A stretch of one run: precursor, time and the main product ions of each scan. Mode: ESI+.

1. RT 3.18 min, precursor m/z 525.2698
213.0024:5 367.2794:5 391.2117:15 405.2266:4 465.2481:100 525.2690:41

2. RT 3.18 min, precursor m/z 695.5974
351.3059:100 580.5349:22 695.5991:36

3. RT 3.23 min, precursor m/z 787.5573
309.2109:23 383.2485:7 401.2636:5 443.2663:76 635.5017:6 653.4974:8 727.5399:25 787.5544:100

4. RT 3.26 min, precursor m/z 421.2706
112.9993:15 143.1533:4 169.0252:93 256.9636:6 256.9975:21 316.9164:4 361.0524:5 421.2683:100

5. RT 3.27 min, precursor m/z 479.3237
59.0636:30 88.1131:74 89.1171:14 479.3249:100

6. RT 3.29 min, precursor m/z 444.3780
59.0634:53 315.1808:3 427.3049:4 427.3748:4 444.3795:100

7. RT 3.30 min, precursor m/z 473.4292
88.0795:5 88.1133:85 413.2658:61 414.2641:6 473.4289:100

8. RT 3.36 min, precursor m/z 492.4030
102.1284:100 251.0456:12 307.1085:18 363.1720:50 419.2345:32 475.2974:71 492.4034:67

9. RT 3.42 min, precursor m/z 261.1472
88.1115:10 98.9756:100 99.9793:34 140.0007:28 141.0049:31 158.9956:33 159.0301:17 160.0010:24 160.0350:23 200.0246:10 200.0586:7 201.0276:15 201.0612:18 244.1641:11

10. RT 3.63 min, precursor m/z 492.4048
102.1283:100 251.0458:8 307.1080:13 341.0161:5 363.1705:37 419.2333:27 429.0860:11 475.2955:52 492.4021:66

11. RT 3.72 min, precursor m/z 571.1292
181.0835:10 301.1443:13 326.9731:12 413.2637:100 415.0362:24 448.9535:10 460.0197:9 477.0590:19 508.9864:12 510.8952:17 510.9973:19 511.0391:8 527.0624:9 571.1297:11

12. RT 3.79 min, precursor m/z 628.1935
207.0311:6 223.0626:33 241.0732:5 266.9980:19 281.0501:21 297.0818:10 341.0170:21 355.0685:90 371.0998:100 429.0876:19 445.1188:34 593.1541:11 611.1641:8 628.1909:51

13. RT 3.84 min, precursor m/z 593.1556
221.0842:13 266.9999:17 281.0512:14 355.0692:100 371.1060:7 400.9872:4 415.0345:7 486.9631:4 489.0500:5 577.1254:10

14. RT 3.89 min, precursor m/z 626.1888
235.0791:41 341.0169:33 342.0276:20 343.0163:29 355.0687:19 429.0865:36 430.0918:15 431.0865:100 445.1261:13 565.8907:13 591.1845:39 609.1361:22 609.1658:25 609.1948:15

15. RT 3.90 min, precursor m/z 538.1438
207.0319:29 223.0635:75 281.0503:100 297.0822:18 299.0605:15 503.1037:8 521.1193:35 538.1454:41

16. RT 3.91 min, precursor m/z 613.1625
223.0592:45 224.0709:40 355.0718:59 356.0771:100 357.0586:43 371.0980:49 373.0894:48 373.1061:68 488.0600:56 508.8443:34 550.8496:36 594.9233:37 595.1058:37 595.1747:46

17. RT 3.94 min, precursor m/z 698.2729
88.1139:100 295.0996:13 355.0691:13 367.1263:11 458.1506:47 459.1500:52 532.1497:26 575.9995:10 576.0486:14 583.5439:27 636.0430:14 663.1488:13 663.1812:24 681.2379:37

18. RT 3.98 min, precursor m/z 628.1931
207.0320:5 223.0633:24 266.9991:15 281.0508:17 297.0816:7 341.0182:15 355.0698:83 371.1013:100 429.0888:14 445.1200:28 593.1589:9 611.1681:7 628.1923:82

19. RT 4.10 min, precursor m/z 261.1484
88.1096:16 98.9762:100 99.9780:28 140.0040:14 141.0038:30 158.9956:32 159.0298:28 160.0335:20 198.1515:9 200.0545:13 201.0284:17 201.0676:33 243.2115:15 244.1441:22

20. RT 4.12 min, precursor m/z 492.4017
88.1146:4 102.1283:100 251.0479:8 307.1129:7 363.1703:24 419.2335:23 475.2996:44 492.4031:79

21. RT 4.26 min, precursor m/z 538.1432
207.0319:37 223.0631:100 281.0508:81 297.0819:11 299.0618:18 503.1061:10 521.1174:42 538.1432:37

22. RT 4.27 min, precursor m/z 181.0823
54.9879:12 98.9761:100 121.1226:9 123.0466:4 135.0939:5 140.0018:27 152.0627:10 163.0990:12 164.1342:5 181.0820:46

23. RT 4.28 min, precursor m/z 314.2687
91.0543:9 93.0691:10 95.0863:8 121.1005:11 135.0840:8 149.0222:12 150.0275:9 167.1098:10 206.0831:8 233.2277:12 243.2090:17 261.2198:28 279.2324:100 297.2425:69

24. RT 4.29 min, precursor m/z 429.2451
59.0611:18 59.0677:18 73.0499:61 88.1071:50 88.1176:100 264.9683:39 282.9064:40 309.0614:83 309.1693:21 341.0324:44 366.9740:23 383.3150:70 411.2921:72

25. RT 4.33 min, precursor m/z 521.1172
207.0316:35 223.0637:86 281.0504:100 297.0833:14 299.0599:14 400.9934:4 460.8807:4 503.1032:11 504.3083:10 521.1224:27

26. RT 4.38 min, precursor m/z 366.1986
88.1138:33 201.0455:10 279.0930:100 349.2923:6 366.1984:36

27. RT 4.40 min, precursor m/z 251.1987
59.0530:16 117.0911:5 121.0299:11 124.0844:6 149.0227:100 149.0578:16 149.0973:7 167.1329:4 177.0566:12 205.0852:5 205.1221:5 209.1912:5 233.1189:15 233.1715:4

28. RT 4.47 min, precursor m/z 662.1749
135.0605:8 343.0609:4 400.9827:91 462.9963:7 477.0373:7 477.0542:16 489.0551:100 551.0251:4 551.0580:10 551.0793:7 555.1033:7 567.0988:15 662.1697:62

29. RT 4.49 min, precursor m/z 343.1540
59.0631:22 74.0983:30 84.0807:15 88.1160:54 123.1283:18 163.0774:100 220.9815:25 240.2304:35 256.1612:40 261.1153:27 283.2644:14 326.2030:45 326.3114:37 326.3420:30

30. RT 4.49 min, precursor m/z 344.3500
88.1140:4 98.9842:7 152.0632:4 174.9889:8 215.0248:8 228.0947:5 250.9998:6 327.0055:16 327.0783:100 327.2043:17 344.3486:84

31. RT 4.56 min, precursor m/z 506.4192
88.1133:84 102.1305:4 116.1445:11 386.3119:4 401.9907:4 423.2165:6 471.2190:5 471.3615:4 506.4209:100

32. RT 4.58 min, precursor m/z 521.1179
147.0649:7 207.0324:32 223.0634:58 281.0504:100 297.0837:11 299.0619:11 326.9679:7 341.0142:5 400.9848:13 415.0338:7 503.1043:29 521.1175:74

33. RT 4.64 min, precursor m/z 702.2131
207.0317:5 223.0632:21 266.9989:14 281.0509:24 297.0823:16 315.0925:5 341.0175:36 355.0696:79 371.1008:84 429.0885:64 445.1196:61 519.1385:5 667.1742:22 702.2105:100

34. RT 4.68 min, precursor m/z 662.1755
135.0627:15 326.9642:10 388.9809:6 400.9823:100 463.0048:12 477.0478:42 489.0537:91 539.0671:23 551.0726:34 555.0952:30 567.1011:18 627.1414:7 645.1459:4 662.1749:87

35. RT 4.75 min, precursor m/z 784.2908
100.1117:12 135.0615:4 197.0779:2 460.9489:8 522.9702:4 599.0334:5 611.0375:21 661.0490:3 673.0594:4 689.0661:3 724.1130:2 749.1064:2 767.1346:2 784.2905:100

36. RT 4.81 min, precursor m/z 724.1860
135.0621:25 197.0764:7 384.9492:7 400.9841:78 462.9491:11 462.9980:32 539.0645:36 551.0706:100 613.0361:14 629.0614:6 629.0953:7 661.9442:5 689.1447:21 707.1669:18

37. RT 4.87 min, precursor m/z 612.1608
207.0316:9 223.0638:21 266.9984:11 281.0512:92 297.0827:45 299.0616:13 355.0699:96 371.1010:44 373.0806:6 595.1360:23 612.1637:100

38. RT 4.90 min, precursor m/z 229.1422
55.0565:28 84.0926:21 95.9649:38 127.9578:100 143.0835:31 168.9767:89 169.0932:22 169.1241:33 173.1142:23 176.1562:23 187.1047:55 193.1609:32 211.1284:50 211.1673:41

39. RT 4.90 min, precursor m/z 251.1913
59.0524:12 74.0996:9 121.0284:15 125.0930:6 137.0945:5 139.0415:5 149.0236:100 149.0598:11 177.0433:4 177.0530:19 195.1030:6 205.1292:10 251.1949:46

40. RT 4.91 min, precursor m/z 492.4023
102.1286:100 251.0439:9 307.1109:16 363.1701:42 419.2323:35 475.2981:62 492.3994:71

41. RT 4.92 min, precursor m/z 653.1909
59.0632:30 323.8869:2 528.9858:6 548.9182:4 590.9742:6 653.1939:100

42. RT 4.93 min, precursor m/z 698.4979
74.0979:12 235.0797:10 281.0377:1 281.0540:3 309.0937:2 341.0273:1 402.9800:1 503.0895:2 503.1151:1 636.7671:2 663.6045:1 681.1841:4 698.4993:100

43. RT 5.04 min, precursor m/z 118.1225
58.0686:22 59.0753:4 72.0828:18 74.0613:4 86.0983:97 100.1129:5 101.1201:12 118.1233:100

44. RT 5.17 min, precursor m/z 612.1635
207.0317:10 223.0627:25 266.9985:5 281.0506:100 297.0820:65 299.0609:10 355.0698:72 371.1002:5 373.0795:8 595.1343:27 612.1622:65

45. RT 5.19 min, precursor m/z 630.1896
207.0321:6 223.0613:20 266.9982:12 281.0490:17 297.0817:6 299.0745:3 341.0180:5 355.0690:58 371.1000:78 373.0979:3 429.0858:5 445.1233:6 630.1888:100

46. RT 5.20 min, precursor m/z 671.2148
59.0631:17 74.0991:4 468.8688:2 548.1322:2 564.9044:2 608.9519:5 608.9827:2 609.0436:3 610.9521:4 611.0310:4 611.0509:2 611.2086:3 627.0256:3 671.2147:100

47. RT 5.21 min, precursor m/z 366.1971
88.1127:30 201.0471:11 279.0921:100 284.2906:5 324.1858:5 366.1988:30

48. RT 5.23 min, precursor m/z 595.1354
207.0338:6 223.0643:14 281.0511:100 297.0819:55 299.0636:8 355.0703:76 371.0927:11 373.0908:5 532.9468:4 595.1342:32

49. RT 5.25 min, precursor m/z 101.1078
55.0567:7 56.0651:3 59.0630:40 60.0471:4 84.0909:3 101.1088:100

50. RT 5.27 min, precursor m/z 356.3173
59.0685:9 88.1125:100 102.1320:12 227.1278:38 233.1541:10 249.1842:19 267.9956:19 297.1588:12 321.2091:11 339.1797:18 339.2097:15 339.2440:10 339.2881:21 339.3282:10

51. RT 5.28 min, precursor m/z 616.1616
225.0601:10 281.0498:13 283.0478:33 284.0497:11 285.0469:11 297.0813:9 299.0808:20 300.0792:10 301.0737:10 357.0651:35 358.0656:15 359.0648:21 599.1282:19 616.1580:100

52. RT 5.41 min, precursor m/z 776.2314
223.0632:12 266.9985:9 281.0508:29 297.0822:12 341.0175:24 355.0692:56 371.1007:67 389.1115:6 429.0882:38 445.1194:42 503.1068:29 519.1367:12 741.1932:30 776.2288:100

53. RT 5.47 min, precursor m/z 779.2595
355.0705:55 356.0710:72 357.0688:74 358.0685:50 371.1020:61 372.1028:83 373.0996:82 374.0998:61 431.0879:41 432.0875:43 447.1199:48 448.1183:52 506.1065:47 744.1926:100

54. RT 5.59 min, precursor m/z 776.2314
223.0630:3 266.9991:3 281.0501:11 297.0810:5 341.0173:8 355.0688:28 371.1007:25 415.0392:2 429.0860:15 445.1195:18 503.1071:9 519.1388:7 741.1918:10 776.2299:100

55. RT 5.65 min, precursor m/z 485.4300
59.0644:29 425.2296:1 425.3373:4 485.4329:100

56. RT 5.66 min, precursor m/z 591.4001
59.0660:21 201.0688:4 533.3485:100 591.4029:62

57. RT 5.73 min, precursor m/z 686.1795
223.0633:7 266.9995:8 281.0508:13 297.0831:5 341.0183:6 355.0700:66 371.1019:58 373.0819:3 429.0886:11 445.1205:6 686.1830:100

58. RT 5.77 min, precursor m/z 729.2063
59.0646:10 342.0204:3 429.1042:4 605.0274:6 634.0946:4 650.8781:3 652.1431:3 656.4135:5 666.9092:3 667.0623:4 667.1315:6 669.2147:6 694.1725:3 729.2032:100

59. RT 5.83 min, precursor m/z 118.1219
58.0677:19 72.0819:20 74.0612:6 76.0751:4 86.0980:90 101.1224:8 118.1228:100

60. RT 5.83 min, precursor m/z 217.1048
59.0634:10 98.9761:11 121.0603:2 137.0941:2 140.0766:2 155.0637:3 157.0187:3 158.0114:8 158.0848:2 175.9779:2 199.1389:2 200.1264:9 200.1364:4 217.1037:100

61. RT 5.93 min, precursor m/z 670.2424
221.0843:7 267.0020:8 281.0503:14 341.0192:10 355.0692:93 371.0984:18 415.0337:4 429.0951:6 445.1197:12 577.1213:6 593.1572:31 670.2425:100

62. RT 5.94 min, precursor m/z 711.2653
59.0640:13 402.9995:9 463.9981:8 464.9797:14 465.0029:15 465.9882:8 466.0064:12 528.0102:6 615.1010:9 616.0677:22 616.0931:23 649.0364:8 651.2853:16 711.2628:100

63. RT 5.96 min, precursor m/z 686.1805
223.0627:11 266.9983:14 281.0504:19 297.0812:8 355.0696:100 371.1008:98 373.0802:5 429.0884:9 686.1809:88

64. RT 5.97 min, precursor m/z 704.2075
207.0300:4 223.0626:5 266.9991:6 281.0539:8 297.0835:5 341.0157:10 355.0687:28 357.0590:3 371.0995:32 373.0992:7 429.0805:5 445.1196:19 447.1184:4 704.2061:100

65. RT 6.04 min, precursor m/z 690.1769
281.0511:4 283.0489:9 299.0798:5 355.0719:6 356.0683:9 357.0666:26 358.0672:10 359.0664:12 372.1018:5 373.1003:15 374.1007:7 375.0971:10 431.0884:5 690.1784:100

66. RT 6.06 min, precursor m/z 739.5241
556.5052:53 680.4973:100

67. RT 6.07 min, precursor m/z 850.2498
223.0634:10 266.9989:9 281.0512:24 297.0823:11 341.0183:23 355.0697:78 371.1013:74 429.0886:41 445.1200:51 503.1078:16 519.1384:10 577.1250:8 815.2128:39 850.2476:100

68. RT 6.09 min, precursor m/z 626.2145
207.0316:4 223.0620:12 266.9995:12 281.0515:21 297.0815:8 341.0183:18 355.0692:57 371.1013:74 429.0881:16 445.1201:29 519.1391:7 626.2131:100

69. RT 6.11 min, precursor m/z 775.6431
184.0728:23 717.5882:100 775.6423:16

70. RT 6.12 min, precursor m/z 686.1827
207.0325:4 223.0631:13 266.9975:5 281.0505:22 297.0814:11 341.0192:4 355.0694:56 371.1011:39 373.0805:4 429.0898:15 445.1177:3 669.1502:3 686.1822:100

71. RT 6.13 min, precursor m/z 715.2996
177.1297:100

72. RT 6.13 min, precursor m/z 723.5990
510.5218:1 516.5128:1 540.5294:10 664.5235:28 723.6002:100

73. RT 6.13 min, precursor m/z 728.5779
184.0726:30 556.5078:18 680.5016:28 717.5892:100 728.5737:25

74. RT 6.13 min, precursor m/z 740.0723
556.5079:63 557.5117:32 680.4993:100 681.5015:60 740.0744:29

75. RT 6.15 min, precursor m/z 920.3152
88.1131:100 307.1735:6 371.0952:5 503.1056:6 528.2702:6 663.2191:5 739.5856:27 740.5897:29 826.5259:15 885.2166:26 885.2599:67

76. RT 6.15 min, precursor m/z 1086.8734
184.0730:11 680.4949:11 717.5894:100 739.5775:77 740.5692:12 1086.8887:26

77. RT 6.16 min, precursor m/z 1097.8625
680.4972:16 739.5720:100 1097.8617:74

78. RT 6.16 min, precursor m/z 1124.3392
557.5276:3 680.4909:11 681.4917:3 681.5212:1 739.5687:30 740.5704:24 740.6121:2 791.5191:5 1104.0535:2 1124.3344:100

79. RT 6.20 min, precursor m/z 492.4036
102.1277:100 251.0477:12 307.1108:15 363.1701:35 419.2332:25 475.2963:50 492.4011:64

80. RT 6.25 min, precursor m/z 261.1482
98.9750:100 99.9800:32 121.0690:20 140.0010:21 140.9992:11 141.0114:15 158.9959:32 159.0289:19 159.9948:17 160.0336:48 200.0607:13 201.0200:13 220.0888:14 244.1371:29

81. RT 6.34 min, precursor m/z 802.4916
223.9723:3 445.2064:11 532.2318:20 579.5248:3 715.4532:45 802.4886:100

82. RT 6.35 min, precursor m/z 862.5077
445.1980:13 532.2341:30 715.4549:58 802.4842:100

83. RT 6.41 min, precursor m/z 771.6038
580.5366:41 581.5398:27 582.5433:100 754.5566:16

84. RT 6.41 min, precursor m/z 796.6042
579.5334:100 796.6036:99

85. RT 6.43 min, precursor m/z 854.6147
579.5317:53 580.5424:3 581.5417:2 794.4970:4 796.5129:6 809.5984:4 854.6132:100

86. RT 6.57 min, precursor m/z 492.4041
102.1282:100 251.0462:8 307.1078:12 363.1709:31 419.2303:18 475.2960:45 492.4011:73

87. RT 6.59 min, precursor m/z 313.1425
59.0657:7 91.0557:65 149.0225:100 205.0872:30 239.0688:7 278.2208:8 295.2250:8 296.2235:14 313.1435:41

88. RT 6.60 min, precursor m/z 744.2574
147.0669:3 207.0309:3 223.0637:2 281.0503:8 297.0829:3 341.0175:15 355.0690:23 371.1015:18 429.0852:45 445.1278:14 519.1411:3 651.1531:3 667.1699:18 744.2572:100

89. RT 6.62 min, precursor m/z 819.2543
59.0632:47 74.0967:60 281.0338:15 429.2495:28 489.2412:30 721.4461:37 721.4637:100 759.5329:88

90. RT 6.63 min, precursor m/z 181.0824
61.0671:8 61.0751:9 79.0778:8 95.0637:7 98.9774:100 102.9684:5 105.0318:12 121.1192:12 139.0471:6 139.9239:6 140.0014:33 140.1048:9 164.1342:11 181.0847:70

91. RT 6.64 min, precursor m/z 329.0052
88.1128:15 97.0633:4 98.9836:63 174.9911:36 176.9883:14 186.1134:7 230.1898:4 250.9962:14 252.9944:50 269.0767:7 294.2010:3 294.2172:5 312.2253:7 329.0030:100

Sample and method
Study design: Glioblastoma stem-like cells (GSC 8-11) were transduced with lentiviral shRNA against ACADM (two hairpins) or a scrambled control to see how lipid levels change when ACADM is knocked down. Each sample was split into four replicates for lipidomics.
Material: standard lipid mix
Run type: standard
Title: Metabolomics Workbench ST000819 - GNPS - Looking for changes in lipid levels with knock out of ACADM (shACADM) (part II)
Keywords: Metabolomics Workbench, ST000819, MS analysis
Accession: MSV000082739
